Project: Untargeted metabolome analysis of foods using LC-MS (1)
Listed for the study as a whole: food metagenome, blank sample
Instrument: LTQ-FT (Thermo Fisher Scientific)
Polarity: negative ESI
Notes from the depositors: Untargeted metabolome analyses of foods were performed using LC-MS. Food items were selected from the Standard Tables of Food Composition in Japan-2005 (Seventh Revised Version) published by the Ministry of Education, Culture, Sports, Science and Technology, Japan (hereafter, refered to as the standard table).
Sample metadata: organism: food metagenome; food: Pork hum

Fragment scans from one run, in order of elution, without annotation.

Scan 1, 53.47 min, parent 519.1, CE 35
Main peaks (20-100%) at m/z 473.2 474.2.
Other peaks (0-20%) at m/z 269.1 270.2 484.3 501.4 510.4.

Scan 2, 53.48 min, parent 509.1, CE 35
Main peaks (20-100%) at m/z 269.1.
Other peaks (0-20%) at m/z 281.4 283.3 293.3 311.2 312.4 346.0 464.2 473.3.

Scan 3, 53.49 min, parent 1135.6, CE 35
Main peaks (20-100%) at m/z 876.5 948.4 1076.0 1089.2 1104.6 1113.1 1117.1 1118.0 1120.3 1121.2.

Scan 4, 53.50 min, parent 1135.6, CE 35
Main peaks (20-100%) at m/z 956.5 1085.8 1094.4 1105.1 1105.9 1111.9 1113.3 1114.5 1117.4 1118.9.

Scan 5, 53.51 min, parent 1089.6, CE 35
Main peaks (20-100%) at m/z 657.5 729.4 747.6 865.6 927.6 1027.5 1071.4.
Other peaks (0-20%) at m/z 765.6 883.6 909.4.

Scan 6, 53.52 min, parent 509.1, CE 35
Main peaks (20-100%) at m/z 269.1.
Other peaks (0-20%) at m/z 281.4 283.4 311.3 312.4 464.3 473.3.

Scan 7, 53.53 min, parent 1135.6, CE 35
Main peaks (20-100%) at m/z 423.6 459.2 844.8 897.5 963.4 1025.6 1068.4 1091.0 1114.0 1118.7.

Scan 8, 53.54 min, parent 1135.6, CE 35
Main peaks (20-100%) at m/z 975.6 1041.6 1057.8 1093.7 1115.0 1115.6 1118.5.
Other peaks (0-20%) at m/z 812.6 1106.6 1119.6.

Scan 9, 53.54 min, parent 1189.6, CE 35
Main peaks (20-100%) at m/z 967.6 1043.5 1129.6 1147.5.
Other peaks (0-20%) at m/z 719.5 863.5 881.4 925.6 1009.6 1025.6.

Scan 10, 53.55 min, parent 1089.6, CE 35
Main peaks (20-100%) at m/z 657.5 729.4 747.5 865.4 927.5 1027.5 1071.4.
Other peaks (0-20%) at m/z 589.5 883.5 909.6.

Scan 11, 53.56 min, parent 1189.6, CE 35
Main peaks (20-100%) at m/z 1129.6 1147.5.
Other peaks (0-20%) at m/z 763.5 881.4 907.5 925.5 967.5 1009.5 1025.5 1043.5.

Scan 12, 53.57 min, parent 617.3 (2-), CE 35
Main peaks (20-100%) at m/z 573.4 594.3 1189.6.
Other peaks (0-20%) at m/z 525.4 534.3 564.3 1069.6 1129.6.

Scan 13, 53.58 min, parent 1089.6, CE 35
Main peaks (20-100%) at m/z 657.6 729.5 747.4 865.6 927.6 1027.4 1071.5.
Other peaks (0-20%) at m/z 481.0 589.5 909.5.

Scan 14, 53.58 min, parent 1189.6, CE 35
Main peaks (20-100%) at m/z 967.5 1043.5 1129.6 1130.7 1147.6 1148.6.
Other peaks (0-20%) at m/z 925.6 968.6 1009.6 1044.6.

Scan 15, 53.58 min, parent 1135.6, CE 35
Main peaks (20-100%) at m/z 548.5 886.9 944.4 959.5 1045.6 1074.7 1094.9 1106.2 1115.2 1118.7.

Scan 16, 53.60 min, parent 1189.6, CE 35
Main peaks (20-100%) at m/z 967.6 1043.5 1129.6 1147.6.
Other peaks (0-20%) at m/z 749.6 881.4 925.5 1009.5 1025.5 1061.6.

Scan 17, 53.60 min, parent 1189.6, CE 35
Main peaks (20-100%) at m/z 967.4 1043.6 1129.5 1130.7 1147.6 1148.6.
Other peaks (0-20%) at m/z 925.5 1009.5 1025.6 1044.5.

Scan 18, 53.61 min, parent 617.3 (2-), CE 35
Main peaks (20-100%) at m/z 573.3 594.2 1189.5.
Other peaks (0-20%) at m/z 525.4 534.3 543.5 557.4 564.2 1069.6 1129.6.

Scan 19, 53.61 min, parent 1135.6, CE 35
Main peaks (20-100%) at m/z 1073.9 1119.2.
Other peaks (0-20%) at m/z 647.2 710.5 735.3 1005.6 1076.6 1093.4 1100.4 1101.4.

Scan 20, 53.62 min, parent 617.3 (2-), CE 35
Main peaks (20-100%) at m/z 573.4 594.4 1189.5 1190.6.
Other peaks (0-20%) at m/z 543.3 564.2 564.9 1070.6 1129.5 1130.7.

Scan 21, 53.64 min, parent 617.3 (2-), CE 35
Main peaks (20-100%) at m/z 573.4 594.2 1189.6.
Other peaks (0-20%) at m/z 534.4 543.2 557.3 564.3 1069.6 1129.6.

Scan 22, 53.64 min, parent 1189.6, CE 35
Main peaks (20-100%) at m/z 967.5 1043.4 1129.6 1130.7 1147.6 1148.6.
Other peaks (0-20%) at m/z 968.5 1009.5 1025.5 1044.4.

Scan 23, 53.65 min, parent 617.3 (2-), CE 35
Main peaks (20-100%) at m/z 573.5 594.3 1189.6.
Other peaks (0-20%) at m/z 525.6 534.4 543.4 564.2 1069.5 1129.6 1190.6.

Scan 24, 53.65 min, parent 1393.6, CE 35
Main peaks (20-100%) at m/z 877.5 1169.6 1187.6 1205.6 1247.6 1289.5 1333.5 1351.6 1375.5.
Other peaks (0-20%) at m/z 1025.6.

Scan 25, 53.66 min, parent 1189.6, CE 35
Main peaks (20-100%) at m/z 968.5 1130.6 1148.6 1149.6.
Other peaks (0-20%) at m/z 926.6 1010.5 1026.6 1044.0 1044.6 1131.5.

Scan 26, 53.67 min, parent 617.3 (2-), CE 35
Main peaks (20-100%) at m/z 573.5 594.3 1189.5 1190.6.
Other peaks (0-20%) at m/z 543.6 564.3 564.9 1069.4 1129.6 1130.6.

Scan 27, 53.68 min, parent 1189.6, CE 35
Main peaks (20-100%) at m/z 1130.5 1131.5 1148.5 1149.5.
Other peaks (0-20%) at m/z 882.5 926.2 968.6 1010.6 1026.5 1044.5.

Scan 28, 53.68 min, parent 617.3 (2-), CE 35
Main peaks (20-100%) at m/z 573.5 594.4 1189.6 1190.6.
Other peaks (0-20%) at m/z 534.3 558.3 564.4 1129.6 1130.5 1191.5.

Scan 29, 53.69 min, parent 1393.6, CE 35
Main peaks (20-100%) at m/z 877.6 1187.7 1205.5 1229.5 1247.5 1289.4 1333.6 1351.6 1375.5.
Other peaks (0-20%) at m/z 1009.6.

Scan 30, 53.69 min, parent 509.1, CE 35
Main peaks (20-100%) at m/z 269.0 281.3 311.3.
Other peaks (0-20%) at m/z 283.3 293.3 312.3 345.4 346.4 473.2 490.3.

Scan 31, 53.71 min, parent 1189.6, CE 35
Main peaks (20-100%) at m/z 968.4 1044.6 1130.6 1131.6 1148.5 1149.6.
Other peaks (0-20%) at m/z 926.5 1010.5 1026.4 1147.9.

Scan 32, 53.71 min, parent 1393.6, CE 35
Main peaks (20-100%) at m/z 1187.6 1205.6 1229.4 1247.6 1289.6 1333.6 1351.5 1375.5.
Other peaks (0-20%) at m/z 1025.5 1169.5.

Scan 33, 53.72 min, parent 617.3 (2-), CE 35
Main peaks (20-100%) at m/z 573.5 594.4 1189.5 1190.6.
Other peaks (0-20%) at m/z 534.5 558.3 564.5 1129.6 1130.5 1191.3.

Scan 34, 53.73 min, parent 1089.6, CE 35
Main peaks (20-100%) at m/z 657.6 658.5 729.4 730.4 747.5 927.5 928.5 1028.6 1071.5 1072.5.

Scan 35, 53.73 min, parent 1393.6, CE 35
Main peaks (20-100%) at m/z 1187.5 1188.5 1205.6 1229.5 1247.5 1248.6 1333.5 1334.7 1351.6 1352.6.

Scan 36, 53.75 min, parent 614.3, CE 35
Main peaks (20-100%) at m/z 555.4.
Other peaks (0-20%) at m/z 295.4 375.2 431.3 463.3 475.3 511.3 525.4 537.3 543.3.

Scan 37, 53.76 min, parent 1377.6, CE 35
Main peaks (20-100%) at m/z 1025.5 1153.6 1171.6 1189.5 1213.6 1231.5 1273.5 1335.6 1359.4.
Other peaks (0-20%) at m/z 1317.7.

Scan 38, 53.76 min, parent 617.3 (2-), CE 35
Main peaks (20-100%) at m/z 573.6 594.3 594.9 1189.6 1190.6.
Other peaks (0-20%) at m/z 558.3 564.3 1129.6 1130.6 1191.7.

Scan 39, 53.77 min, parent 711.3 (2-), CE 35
Main peaks (20-100%) at m/z 1377.6.
Other peaks (0-20%) at m/z 416.4 665.1 666.8 667.6 673.1 688.2 693.6 949.4 1384.5.

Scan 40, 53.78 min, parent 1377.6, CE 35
Main peaks (20-100%) at m/z 1171.5 1172.6 1189.6 1190.7 1213.5 1231.5 1317.6 1335.6 1336.7 1359.5.

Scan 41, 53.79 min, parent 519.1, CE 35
Main peaks (20-100%) at m/z 473.2.
Other peaks (0-20%) at m/z 269.1.

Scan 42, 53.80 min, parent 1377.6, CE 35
Main peaks (20-100%) at m/z 1025.5 1043.5 1051.6 1171.6 1189.5 1231.5 1273.5 1317.6 1335.6 1359.5.

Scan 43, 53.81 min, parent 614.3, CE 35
Main peaks (20-100%) at m/z 555.2.
Other peaks (0-20%) at m/z 375.3 431.3 463.3 475.2 511.2 525.2 543.3 568.3.

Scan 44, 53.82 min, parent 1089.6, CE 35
Main peaks (20-100%) at m/z 657.6 658.6 729.4 747.5 748.5 865.6 927.6 1027.4 1071.5 1072.5.

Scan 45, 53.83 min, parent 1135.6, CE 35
Main peaks (20-100%) at m/z 640.5 957.6 958.4 1037.8 1063.6 1073.5 1091.8 1102.7 1113.4 1117.3.

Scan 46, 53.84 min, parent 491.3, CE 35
Main peaks (20-100%) at m/z 293.3 311.4.
Other peaks (0-20%) at m/z 229.1 294.3 313.3 329.3 391.4 447.2 455.2 473.3.

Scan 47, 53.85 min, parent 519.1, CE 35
Main peaks (20-100%) at m/z 473.2.
Other peaks (0-20%) at m/z 269.2 482.4.

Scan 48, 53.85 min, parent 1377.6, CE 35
Main peaks (20-100%) at m/z 877.4 1025.4 1153.4 1171.6 1189.5 1213.5 1231.6 1317.5 1335.6 1359.5.

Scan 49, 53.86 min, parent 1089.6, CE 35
Main peaks (20-100%) at m/z 657.5 658.5 729.4 747.6 748.5 927.4 928.6 1027.5 1071.5 1072.4.

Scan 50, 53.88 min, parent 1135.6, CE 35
Main peaks (20-100%) at m/z 742.6 809.2 827.4 953.8 973.4 1075.5 1099.3 1113.2 1113.9 1117.5.

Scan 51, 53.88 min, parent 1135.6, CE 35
Main peaks (20-100%) at m/z 473.5 973.5 974.9 1096.6 1105.1 1118.3 1119.2 1121.6.
Other peaks (0-20%) at m/z 1055.2 1091.3.

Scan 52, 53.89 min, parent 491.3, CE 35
Main peaks (20-100%) at m/z 293.3 311.3.
Other peaks (0-20%) at m/z 294.2 313.4 329.2 391.3 454.2 456.2 473.4.

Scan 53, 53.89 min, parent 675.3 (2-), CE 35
Main peaks (20-100%) at m/z 652.3.
Other peaks (0-20%) at m/z 502.3 565.0 617.4 631.3 633.5 654.3 657.5 1245.5 1305.1.

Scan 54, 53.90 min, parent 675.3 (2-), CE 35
Main peaks (20-100%) at m/z 652.2.
Other peaks (0-20%) at m/z 622.4 631.4 643.8 644.8 652.9 654.4 657.4 1245.6 1305.6.

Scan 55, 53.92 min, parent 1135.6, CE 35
Main peaks (20-100%) at m/z 465.6 541.5 972.9 983.6 1073.5 1099.0 1111.7 1115.2 1117.6.
Other peaks (0-20%) at m/z 1050.0.

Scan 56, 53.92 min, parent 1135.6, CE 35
Main peaks (20-100%) at m/z 614.7 762.5 902.6 974.4 1054.5 1056.7 1062.2 1117.6 1118.7 1119.7.

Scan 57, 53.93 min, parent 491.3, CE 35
Main peaks (20-100%) at m/z 293.3 311.3.
Other peaks (0-20%) at m/z 229.2 249.3 313.3 329.3 391.3 455.3 473.4.

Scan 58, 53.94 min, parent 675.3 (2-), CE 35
Main peaks (20-100%) at m/z 652.4.
Other peaks (0-20%) at m/z 553.4 601.8 628.7 631.2 654.3 656.0 657.4 1245.6 1305.6.

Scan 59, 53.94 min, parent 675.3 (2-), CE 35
Main peaks (20-100%) at m/z 652.3.
Other peaks (0-20%) at m/z 622.4 631.4 645.4 654.3 657.2 1245.7.

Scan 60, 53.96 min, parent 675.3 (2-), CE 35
Main peaks (20-100%) at m/z 652.2.
Other peaks (0-20%) at m/z 560.5 601.5 615.2 624.5 631.4 639.5 653.4 654.4 1245.5.
